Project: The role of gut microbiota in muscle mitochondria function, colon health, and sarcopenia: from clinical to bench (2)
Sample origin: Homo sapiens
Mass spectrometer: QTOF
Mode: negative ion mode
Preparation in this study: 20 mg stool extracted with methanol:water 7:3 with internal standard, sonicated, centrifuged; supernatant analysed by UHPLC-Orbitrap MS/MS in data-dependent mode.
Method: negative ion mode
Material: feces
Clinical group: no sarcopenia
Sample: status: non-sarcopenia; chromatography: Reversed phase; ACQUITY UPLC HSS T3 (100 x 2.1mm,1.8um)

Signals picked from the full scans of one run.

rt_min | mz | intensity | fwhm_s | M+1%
3.33 | 327.062 | 5.0e2 | 3 | -
3.33 | 415.950 | 4.3e2 | 2 | -
3.33 | 220.846 | 3.6e2 | 4 | -
3.33 | 373.093 | 3.5e2 | 5 | -
3.33 | 145.862 | 3.3e2 | 4 | -
3.34 | 284.023 | 8.1e2 | 6 | -
3.34 | 369.904 | 6.1e2 | 2 | -
3.34 | 367.908 | 6.0e2 | 2 | -
3.34 | 700.313 | 4.8e2 | 3 | -
3.35 | 137.025 | 8.5e2 | 4 | -
3.35 | 115.077 | 5.3e2 | 2 | -
3.35 | 307.084 | 4.8e2 | 7 | -
3.35 | 165.020 | 3.4e2 | 3 | -
3.36 | 135.046 | 9.5e2 | 3 | -
3.36 | 238.018 | 5.6e2 | 5 | -
3.36 | 119.036 | 3.1e2 | 9 | -
3.37 | 93.035 | 1.3e3 | 4 | -
3.37 | 151.040 | 9.0e2 | 3 | -
3.37 | 315.876 | 7.4e2 | 3 | -
3.37 | 152.036 | 4.8e2 | 2 | -
3.37 | 233.044 | 4.0e2 | 2 | -
3.37 | 270.989 | 3.7e2 | 2 | -
3.37 | 391.136 | 3.7e2 | 2 | -
3.37 | 158.847 | 3.7e2 | 12 | -
3.37 | 206.082 | 3.6e2 | 2 | -
3.37 | 321.099 | 3.3e2 | 3 | -
3.37 | 345.108 | 8.4e2 | 4 | -
3.37 | 106.043 | 8.1e2 | 3 | -
3.37 | 253.108 | 4.6e2 | 6 | -
3.37 | 172.098 | 2.8e2 | 3 | -
3.38 | 257.129 | 6.2e2 | 3 | -
3.38 | 277.072 | 2.4e2 | 3 | -
3.39 | 199.097 | 4.7e2 | 48 | -
3.41 | 545.128 | 3.9e2 | 6 | -
3.41 | 191.056 | 3.3e2 | 6 | -
3.41 | 243.898 | 3.5e2 | 8 | -
3.42 | 472.181 | 3.5e2 | 3 | -
3.42 | 160.812 | 3.3e2 | 6 | -
3.42 | 184.884 | 2.9e2 | 3 | -
3.43 | 379.175 | 8.2e2 | 6 | -
3.43 | 275.107 | 6.8e2 | 2 | -
3.43 | 203.832 | 3.4e2 | 4 | -
3.43 | 547.143 | 3.1e2 | 8 | -
3.44 | 373.092 | 1.1e3 | 4 | -
3.44 | 283.097 | 8.9e2 | 4 | -
3.44 | 97.960 | 3.5e2 | 7 | -
3.45 | 85.066 | 5.6e2 | 3 | -
3.45 | 141.017 | 3.7e2 | 16 | -
3.45 | 189.858 | 3.7e2 | 17 | -
3.45 | 201.888 | 3.1e2 | 8 | -
3.46 | 164.071 | 6.6e2 | 4 | -
3.46 | 179.841 | 4.8e2 | 18 | -
3.46 | 427.163 | 3.7e2 | 2 | -
3.47 | 165.913 | 3.8e2 | 8 | -
3.48 | 237.078 | 3.8e2 | 5 | -
3.48 | 197.903 | 3.6e2 | 34 | -
3.48 | 315.110 | 3.4e2 | 2 | -
3.49 | 335.186 | 4.9e2 | 4 | -
3.49 | 247.118 | 4.7e2 | 4 | -
3.49 | 243.897 | 4.0e2 | 9 | -
3.50 | 209.082 | 7.2e2 | 4 | -
3.50 | 223.842 | 6.2e2 | 22 | -
3.50 | 224.827 | 4.2e2 | 21 | -
3.50 | 171.066 | 2.8e2 | 11 | -
3.51 | 181.051 | 6.5e2 | 5 | -
3.51 | 373.176 | 4.9e2 | 2 | -
3.51 | 151.039 | 2.8e2 | 3 | -
3.51 | 89.007 | 2.3e2 | 3 | -
3.51 | 232.059 | 3.8e2 | 3 | -
3.51 | 563.271 | 3.4e2 | 2 | -
3.52 | 367.988 | 6.0e2 | 2 | -
3.52 | 405.961 | 5.4e2 | 2 | -
3.52 | 287.023 | 4.8e2 | 11 | -
3.52 | 210.048 | 3.0e2 | 3 | -
3.53 | 190.051 | 1.0e3 | 3 | -
3.53 | 146.062 | 6.5e2 | 2 | -
3.53 | 983.990 | 3.3e2 | 20 | -
3.53 | 327.088 | 2.7e2 | 4 | -
3.54 | 195.933 | 4.5e2 | 15 | -
3.54 | 250.109 | 4.2e2 | 2 | -
3.54 | 393.893 | 3.8e2 | 46 | -
3.54 | 191.055 | 3.3e2 | 3 | -
3.55 | 203.832 | 4.2e2 | 6 | -
3.56 | 351.974 | 7.3e2 | 3 | -
3.56 | 215.092 | 3.8e2 | 3 | -
3.56 | 501.139 | 3.4e2 | 14 | -
3.56 | 389.947 | 3.3e2 | 3 | -
3.56 | 349.977 | 1.2e3 | 3 | -
3.56 | 385.954 | 1.2e3 | 3 | -
3.56 | 387.952 | 8.2e2 | 3 | -
3.56 | 415.185 | 5.8e2 | 3 | -
3.56 | 313.074 | 2.8e2 | 3 | -
3.56 | 1036.992 | 2.6e2 | 3 | -
3.57 | 649.248 | 7.4e2 | 2 | -
3.57 | 321.145 | 4.8e2 | 3 | -
3.57 | 285.108 | 3.4e2 | 2 | -
3.58 | 285.929 | 7.5e2 | 14 | -
3.58 | 321.905 | 5.4e2 | 3 | -
3.58 | 283.931 | 4.3e2 | 2 | -
3.59 | 317.113 | 6.8e2 | 4 | -
3.59 | 141.056 | 3.7e2 | 3 | -
3.59 | 220.846 | 3.6e2 | 10 | -
3.59 | 271.948 | 3.0e2 | 7 | -
3.60 | 285.171 | 7.2e2 | 4 | -
3.60 | 303.134 | 5.5e2 | 2 | -
3.60 | 377.125 | 5.4e2 | 4 | -
3.60 | 222.831 | 5.4e2 | 18 | -
3.60 | 165.913 | 3.1e2 | 4 | -
3.61 | 514.323 | 9.8e2 | 2 | -
3.61 | 287.925 | 6.2e2 | 13 | -
3.61 | 224.092 | 4.6e2 | 2 | -
3.61 | 269.952 | 4.4e2 | 14 | -
3.61 | 160.811 | 3.9e2 | 2 | -
3.61 | 201.888 | 2.4e2 | 3 | -
3.62 | 459.185 | 4.7e2 | 2 | -
3.62 | 237.077 | 4.5e2 | 5 | -
3.62 | 345.098 | 3.0e2 | 4 | -
3.63 | 343.081 | 2.7e2 | 6 | -
3.64 | 552.206 | 3.8e2 | 4 | -
3.65 | 121.030 | 7.4e2 | 4 | -
3.65 | 358.949 | 5.8e2 | 3 | -
3.66 | 122.037 | 1.1e3 | 3 | -
3.66 | 161.061 | 1.1e3 | 3 | -
3.66 | 371.901 | 1.1e3 | 3 | -
3.66 | 335.925 | 9.6e2 | 3 | -
3.66 | 415.140 | 7.8e2 | 2 | -
3.66 | 321.058 | 2.6e2 | 2 | -
3.66 | 245.040 | 7.0e2 | 3 | -
3.66 | 323.044 | 5.3e2 | 3 | -
3.66 | 329.935 | 5.2e2 | 3 | -
3.66 | 270.062 | 4.7e2 | 2 | -
3.67 | 379.179 | 7.8e2 | 3 | -
3.67 | 223.015 | 7.6e2 | 3 | -
3.67 | 373.093 | 7.5e2 | 10 | -
3.67 | 357.121 | 7.2e2 | 3 | -
3.67 | 353.100 | 7.1e2 | 2 | -
3.67 | 285.005 | 7.0e2 | 3 | -
3.67 | 210.042 | 6.9e2 | 3 | -
3.67 | 259.145 | 6.9e2 | 3 | -
3.67 | 121.066 | 6.1e2 | 3 | -
3.67 | 250.033 | 5.9e2 | 3 | -
3.67 | 384.141 | 5.8e2 | 3 | -
3.67 | 326.019 | 5.0e2 | 2 | -
3.67 | 469.080 | 4.2e2 | 2 | -
3.68 | 93.035 | 1.1e3 | 3 | -
3.68 | 247.059 | 8.0e2 | 3 | -
3.68 | 351.063 | 4.7e2 | 3 | -
3.68 | 393.129 | 3.7e2 | 3 | -
3.68 | 307.930 | 3.3e2 | 2 | -
3.69 | 330.134 | 8.5e2 | 4 | -
3.69 | 330.103 | 3.7e2 | 3 | -
3.69 | 455.982 | 3.6e2 | 2 | -
3.69 | 489.141 | 3.3e2 | 4 | -
3.70 | 415.161 | 7.5e2 | 3 | -
3.70 | 201.113 | 5.8e2 | 10 | -
3.70 | 385.908 | 4.0e2 | 3 | -
3.71 | 491.227 | 1.1e3 | 3 | -
3.71 | 181.087 | 9.5e2 | 2 | -
3.71 | 329.102 | 7.2e2 | 7 | -
3.71 | 375.108 | 9.7e2 | 3 | -
3.71 | 263.092 | 3.5e2 | 3 | -
3.72 | 99.082 | 7.0e2 | 35 | -
3.72 | 159.066 | 5.9e2 | 2 | -
3.72 | 59.015 | 4.9e2 | 67 | -
3.72 | 287.925 | 3.8e2 | 7 | -
3.73 | 157.087 | 8.0e2 | 35 | -
3.73 | 329.065 | 3.1e2 | 4 | -
3.74 | 184.098 | 9.5e2 | 3 | -
3.74 | 192.958 | 5.3e2 | 47 | -
3.74 | 203.832 | 3.6e2 | 12 | -
3.75 | 577.133 | 5.7e2 | 10 | -
3.75 | 117.020 | 4.0e2 | 22 | -
3.75 | 372.120 | 3.9e2 | 3 | -
3.75 | 141.017 | 3.8e2 | 12 | -
3.76 | 579.149 | 1.3e3 | 7 | 45
3.76 | 468.245 | 8.4e2 | 3 | -
3.76 | 223.841 | 4.8e2 | 13 | -
3.76 | 307.081 | 4.4e2 | 8 | -
3.76 | 222.830 | 4.4e2 | 25 | -
3.76 | 269.952 | 4.0e2 | 7 | -
3.76 | 197.769 | 3.9e2 | 3 | -
3.76 | 197.903 | 3.5e2 | 12 | -
3.76 | 983.991 | 3.4e2 | 21 | -
3.76 | 220.846 | 2.9e2 | 3 | -
3.76 | 217.851 | 2.5e2 | 3 | -
3.76 | 224.826 | 3.6e2 | 7 | -
3.76 | 189.858 | 2.9e2 | 10 | -
3.77 | 311.149 | 8.0e2 | 2 | -
3.77 | 201.834 | 4.8e2 | 12 | -
3.77 | 981.016 | 3.2e2 | 14 | -
3.77 | 111.082 | 3.1e2 | 2 | -
3.77 | 261.134 | 3.0e2 | 2 | -
3.77 | 232.975 | 2.9e2 | 8 | -
3.77 | 201.888 | 2.7e2 | 9 | -
3.78 | 1036.994 | 3.2e2 | 7 | -
3.79 | 473.912 | 4.6e2 | 2 | -
3.79 | 413.053 | 3.5e2 | 3 | -
3.79 | 365.196 | 3.5e2 | 2 | -
3.79 | 305.067 | 3.1e2 | 11 | -
3.79 | 514.891 | 2.7e2 | 5 | -
3.79 | 363.940 | 2.7e2 | 8 | -
3.80 | 376.066 | 1.1e3 | 4 | 23
3.80 | 351.064 | 7.8e2 | 4 | -
3.80 | 503.190 | 6.3e2 | 3 | -
3.80 | 244.065 | 5.3e2 | 4 | -
3.80 | 475.919 | 4.4e2 | 2 | -
3.80 | 147.046 | 4.1e2 | 2 | -
3.80 | 514.242 | 3.4e2 | 2 | -
3.80 | 289.071 | 3.1e2 | 6 | -
3.81 | 335.186 | 7.6e2 | 3 | -
3.81 | 528.222 | 4.1e2 | 2 | -
3.81 | 353.062 | 3.4e2 | 3 | -
3.81 | 347.149 | 3.7e2 | 3 | -
3.82 | 119.037 | 4.3e2 | 29 | -
3.83 | 319.190 | 8.2e2 | 3 | -
3.84 | 163.040 | 1.3e3 | 3 | -
3.84 | 168.887 | 5.4e2 | 12 | -
3.85 | 219.978 | 1.1e3 | 95 | -
3.85 | 481.243 | 7.7e2 | 3 | -
3.85 | 225.113 | 3.4e2 | 2 | -
3.86 | 361.222 | 5.2e2 | 6 | -
3.86 | 170.884 | 4.8e2 | 10 | -
3.86 | 165.912 | 3.5e2 | 5 | -
3.86 | 219.124 | 3.2e2 | 4 | -
3.86 | 243.897 | 3.0e2 | 10 | -
3.86 | 195.933 | 4.7e2 | 11 | -
3.86 | 213.113 | 4.0e2 | 14 | -
3.86 | 217.850 | 3.6e2 | 4 | -
3.87 | 209.082 | 9.1e2 | 3 | -
3.87 | 231.124 | 3.3e2 | 4 | -
3.88 | 259.816 | 9.6e2 | 14 | -
3.88 | 347.113 | 6.4e2 | 3 | -
3.88 | 224.826 | 3.1e2 | 9 | -
3.90 | 487.122 | 4.5e2 | 6 | -
3.90 | 433.113 | 4.1e2 | 5 | -
3.90 | 268.069 | 3.8e2 | 8 | -
3.90 | 431.097 | 3.7e2 | 5 | -
3.91 | 171.103 | 3.9e2 | 4 | -
3.91 | 359.087 | 3.2e2 | 2 | -
3.91 | 323.113 | 8.2e2 | 3 | -
3.91 | 406.077 | 6.5e2 | 3 | -
3.91 | 301.071 | 3.2e2 | 3 | -
3.91 | 314.075 | 3.1e2 | 3 | -
3.91 | 270.085 | 2.6e2 | 3 | -
3.92 | 167.035 | 7.3e2 | 3 | -
3.92 | 301.974 | 3.9e2 | 5 | -
3.92 | 955.968 | 3.9e2 | 23 | -
3.92 | 404.062 | 2.7e2 | 3 | -
3.93 | 341.066 | 1.3e3 | 4 | -
3.93 | 290.928 | 7.5e2 | 5 | -
3.93 | 354.913 | 4.7e2 | 3 | -
3.93 | 309.134 | 3.9e2 | 4 | -
3.93 | 300.971 | 3.5e2 | 4 | -
3.93 | 254.952 | 3.2e2 | 4 | -
3.93 | 371.076 | 3.0e2 | 4 | -
3.94 | 386.045 | 1.1e3 | 4 | -
3.94 | 396.144 | 1.1e3 | 3 | -
3.94 | 716.153 | 9.3e2 | 2 | 51
3.94 | 467.032 | 8.0e2 | 4 | -
3.94 | 369.125 | 6.6e2 | 3 | -
3.94 | 179.841 | 4.9e2 | 22 | -
3.94 | 351.084 | 4.5e2 | 2 | -
3.94 | 723.171 | 3.5e2 | 2 | -
3.94 | 109.030 | 3.3e2 | 3 | -
3.94 | 345.096 | 3.3e2 | 5 | -
3.94 | 483.001 | 3.1e2 | 3 | -
3.95 | 93.035 | 1.2e3 | 4 | -
3.95 | 323.901 | 1.2e3 | 3 | -
3.95 | 92.027 | 1.2e3 | 3 | -
3.95 | 369.068 | 1.1e3 | 4 | -
3.95 | 147.046 | 8.8e2 | 3 | -
3.95 | 586.068 | 7.0e2 | 4 | -
3.95 | 327.091 | 6.4e2 | 3 | -
3.95 | 519.149 | 6.3e2 | 3 | -
3.95 | 158.847 | 6.2e2 | 6 | -
3.95 | 91.056 | 5.7e2 | 3 | -
3.95 | 177.845 | 5.1e2 | 37 | -
3.95 | 551.098 | 4.7e2 | 2 | -
3.95 | 93.071 | 4.4e2 | 2 | -
3.95 | 385.092 | 3.3e2 | 2 | -
3.95 | 421.013 | 3.3e2 | 2 | -
3.95 | 392.098 | 4.7e2 | 7 | -
3.95 | 292.925 | 4.7e2 | 4 | -
3.95 | 579.149 | 4.7e2 | 4 | -
3.95 | 225.011 | 4.7e2 | 4 | -
3.95 | 610.112 | 4.4e2 | 3 | -
3.95 | 287.150 | 3.0e2 | 2 | -
3.95 | 187.007 | 2.4e2 | 3 | -
3.96 | 265.998 | 7.8e2 | 5 | -
3.96 | 427.130 | 7.7e2 | 6 | -
3.96 | 434.217 | 6.6e2 | 3 | -
3.96 | 405.041 | 5.1e2 | 4 | -
3.96 | 193.816 | 4.5e2 | 8 | -
3.96 | 251.035 | 4.3e2 | 3 | -
3.96 | 416.082 | 3.1e2 | 3 | -
3.97 | 199.098 | 4.1e2 | 4 | -
3.97 | 248.092 | 3.9e2 | 4 | -
3.97 | 429.085 | 3.5e2 | 4 | -
3.97 | 503.152 | 3.1e2 | 3 | -
3.97 | 514.892 | 2.6e2 | 2 | -
3.97 | 238.982 | 2.5e2 | 4 | -
3.98 | 585.164 | 6.5e2 | 3 | -
3.98 | 209.081 | 5.7e2 | 3 | -
3.98 | 263.024 | 5.0e2 | 5 | -
3.98 | 1036.993 | 2.7e2 | 8 | -
3.99 | 322.133 | 7.4e2 | 2 | -
3.99 | 347.185 | 6.5e2 | 3 | -
3.99 | 650.034 | 5.3e2 | 2 | -
3.99 | 648.037 | 5.2e2 | 2 | -
3.99 | 215.129 | 5.2e2 | 45 | -
3.99 | 572.172 | 5.1e2 | 2 | -
3.99 | 344.115 | 4.7e2 | 2 | -
3.99 | 385.908 | 4.6e2 | 6 | -
3.99 | 349.941 | 4.1e2 | 3 | -
4.00 | 241.049 | 5.1e2 | 4 | -
4.00 | 317.112 | 4.7e2 | 2 | -
4.00 | 489.139 | 4.4e2 | 4 | -
4.00 | 316.912 | 1.1e3 | 3 | -
4.00 | 318.909 | 1.1e3 | 3 | -
4.00 | 415.179 | 9.9e2 | 4 | -
4.00 | 238.074 | 5.1e2 | 2 | -
4.00 | 59.015 | 3.0e2 | 5 | -
4.00 | 203.129 | 2.9e2 | 3 | -
4.01 | 168.887 | 4.3e2 | 2 | -
4.01 | 314.061 | 3.6e2 | 2 | -
4.01 | 224.826 | 3.3e2 | 3 | -
4.02 | 198.113 | 6.4e2 | 2 | -
4.02 | 122.894 | 4.5e2 | 44 | -
4.02 | 347.149 | 4.1e2 | 2 | -
4.02 | 214.030 | 3.6e2 | 2 | -
4.03 | 209.948 | 5.1e2 | 4 | -
4.03 | 223.840 | 4.1e2 | 4 | -
4.03 | 245.093 | 4.1e2 | 2 | -
4.03 | 171.103 | 4.0e2 | 4 | -
4.03 | 220.846 | 3.7e2 | 3 | -
4.04 | 361.126 | 3.9e2 | 2 | -
4.04 | 117.020 | 3.2e2 | 20 | -
4.05 | 137.025 | 8.1e2 | 6 | -
4.05 | 141.016 | 2.6e2 | 4 | -
4.05 | 295.061 | 1.0e3 | 4 | -
4.05 | 359.112 | 4.5e2 | 5 | -
4.05 | 232.059 | 4.0e2 | 7 | -
4.05 | 339.051 | 3.5e2 | 2 | -
4.06 | 485.107 | 4.0e2 | 23 | -
4.06 | 187.098 | 3.8e2 | 11 | -
4.07 | 423.118 | 1.2e3 | 3 | -
4.07 | 421.103 | 1.0e3 | 3 | 36
4.07 | 267.066 | 1.0e3 | 4 | -
4.07 | 324.015 | 7.1e2 | 3 | -
4.07 | 405.109 | 6.3e2 | 2 | -
4.07 | 218.046 | 6.3e2 | 3 | -
4.07 | 262.025 | 6.1e2 | 4 | -
4.07 | 286.070 | 5.7e2 | 4 | -
4.07 | 437.098 | 5.5e2 | 3 | -
4.07 | 191.047 | 5.0e2 | 3 | -
4.07 | 328.042 | 4.9e2 | 2 | -
4.07 | 364.908 | 4.2e2 | 3 | -
4.07 | 452.108 | 3.8e2 | 2 | -
4.07 | 362.054 | 3.7e2 | 2 | -
4.07 | 505.205 | 3.6e2 | 2 | -
4.07 | 486.112 | 3.5e2 | 2 | -
4.07 | 365.112 | 3.5e2 | 2 | -
4.07 | 425.134 | 3.2e2 | 2 | -
4.07 | 514.892 | 2.8e2 | 4 | -
4.08 | 407.124 | 1.3e3 | 3 | 23
4.08 | 236.056 | 1.2e3 | 4 | -
4.08 | 289.044 | 1.1e3 | 4 | -
4.08 | 142.066 | 1.1e3 | 3 | -
4.08 | 265.046 | 7.5e2 | 4 | -
4.08 | 190.051 | 6.9e2 | 3 | -
4.08 | 132.046 | 6.6e2 | 3 | -
4.08 | 346.973 | 4.9e2 | 3 | -
4.08 | 439.113 | 3.8e2 | 3 | -
4.08 | 202.051 | 2.7e2 | 2 | -
4.09 | 328.118 | 5.2e2 | 2 | -
4.09 | 363.098 | 4.7e2 | 3 | -
4.09 | 332.925 | 3.9e2 | 2 | -
4.10 | 303.050 | 6.4e2 | 4 | -
4.10 | 376.067 | 3.5e2 | 3 | -
4.10 | 371.137 | 3.3e2 | 4 | -
4.11 | 335.185 | 6.8e2 | 3 | -
4.11 | 344.004 | 4.6e2 | 22 | -
4.12 | 299.019 | 1.3e3 | 16 | -
4.12 | 481.243 | 4.7e2 | 2 | -
4.13 | 493.242 | 5.9e2 | 3 | -
4.13 | 487.121 | 4.2e2 | 8 | -
4.13 | 319.128 | 3.6e2 | 4 | -
4.13 | 213.113 | 3.6e2 | 12 | -
4.14 | 259.145 | 7.0e2 | 5 | -
4.14 | 249.978 | 6.0e2 | 13 | -
4.14 | 303.135 | 4.8e2 | 5 | -
4.14 | 220.846 | 3.4e2 | 6 | -
4.14 | 195.768 | 3.2e2 | 4 | -
4.15 | 335.161 | 9.8e2 | 5 | -
4.15 | 325.897 | 3.4e2 | 6 | -
4.15 | 243.898 | 3.2e2 | 5 | -
4.15 | 431.173 | 4.3e2 | 3 | -
4.15 | 427.138 | 3.3e2 | 2 | -
4.16 | 289.165 | 5.6e2 | 2 | -
4.16 | 165.023 | 4.1e2 | 3 | -
